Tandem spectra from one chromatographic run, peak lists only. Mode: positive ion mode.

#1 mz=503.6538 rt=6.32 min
strong (>30%): 113.0601 114.0634 133.0860
medium (5-30%): 134.0893 177.1117
weak (<5%): 115.0757 124.0808 145.0861

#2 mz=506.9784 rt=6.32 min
strong (>30%): 133.0861 505.2617
medium (5-30%): 106.0523 113.0600 124.0809 131.0703 134.0895 145.0859 163.0756 177.1124 225.1120
weak (<5%): 117.0915 167.0703

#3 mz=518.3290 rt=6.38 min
strong (>30%): 133.0860 175.0755 299.0615
medium (5-30%): 113.0600 124.0808 131.0702 134.0893 145.0858 149.0448 153.0911 154.0943 155.0975 167.0555 173.0597 177.1122 201.0907 217.0855 219.1012 300.0620 344.9764 359.0292
weak (<5%): 174.0632 176.0789 178.1156 225.0424 239.0946 281.0504 461.2358

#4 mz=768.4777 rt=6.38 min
strong (>30%): 133.0860
medium (5-30%): 113.0601 131.0705 134.0894 145.0856 177.1121
weak (<5%): 117.0912

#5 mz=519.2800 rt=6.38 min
strong (>30%): 133.0861 299.0616 519.2778
medium (5-30%): 113.0601 149.0449 167.0557 175.0755 177.1122 219.1017 239.1275 300.0620 301.0595 344.9762 359.0287
weak (<5%): 124.0810 131.0703 134.0894 145.0859 173.0596 176.0791 195.1017 201.0911 225.0427 239.0948 281.0505 345.9764 346.9749 461.2351

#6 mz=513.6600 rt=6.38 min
strong (>30%): 133.0860 153.0910
medium (5-30%): 109.0651 131.0705 134.0893 154.0944 177.1122
weak (<5%): 113.0602 115.0395 175.0961

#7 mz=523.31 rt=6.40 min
strong (>30%): 133.0860 225.1121 241.1432
medium (5-30%): 113.0601 124.0809 131.0705 134.0894 145.0861 151.1117 153.0909 163.0753 177.1124 179.1067 181.0858 181.1221 195.1020 197.1170 226.1156 239.1277 269.1382 299.0612 300.0616 301.0590 521.2217
weak (<5%): 167.0556 169.0501 207.1014 242.1463

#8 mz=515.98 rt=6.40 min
strong (>30%): 133.0860 153.0910
medium (5-30%): 109.0654 131.0704 134.0894 154.0945 177.1121
weak (<5%): 173.0595

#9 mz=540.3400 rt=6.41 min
strong (>30%): 113.0600 133.0860 153.0909 197.1172 239.1276 241.1432
medium (5-30%): 131.0704 134.0893 151.1117 154.0941 177.0909 177.1121 179.1066 195.1016 198.1206 240.1311 242.1466 299.0613 300.0617 301.0587
weak (<5%): 149.0962 155.0706 167.0553 167.0702 169.1222 175.0963 199.0963 222.0183

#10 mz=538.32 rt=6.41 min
strong (>30%): 133.0860 197.1173 239.1277 241.1433 299.0615
medium (5-30%): 113.0600 149.0449 151.1116 167.0557 177.0912 177.1125 179.1067 195.1017 239.0955 240.1310 300.0620 301.0592 344.9761 359.0287 369.1917 536.2536
weak (<5%): 149.0961 223.0636 279.1585 281.0505 345.9757 415.0360 495.8320

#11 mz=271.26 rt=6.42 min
strong (>30%): 209.1535 255.1587
medium (5-30%): 153.0909 191.1429 210.1567 237.1483 256.1620

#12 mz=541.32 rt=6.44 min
strong (>30%): 113.0600 133.0860 153.0910 197.1172 241.1433
medium (5-30%): 131.0704 134.0894 151.1116 154.0943 155.0703 169.1223 173.0596 177.1125 179.1066 198.1210 239.1281 240.1310 242.1465
weak (<5%): 167.0700 195.1023 199.0962

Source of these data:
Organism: Theonella swinhoei
Instrument: Q Exactive
Preparation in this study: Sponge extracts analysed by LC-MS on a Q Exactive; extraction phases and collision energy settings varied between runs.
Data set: Theonella swinhoei (white chemotype)
Accession: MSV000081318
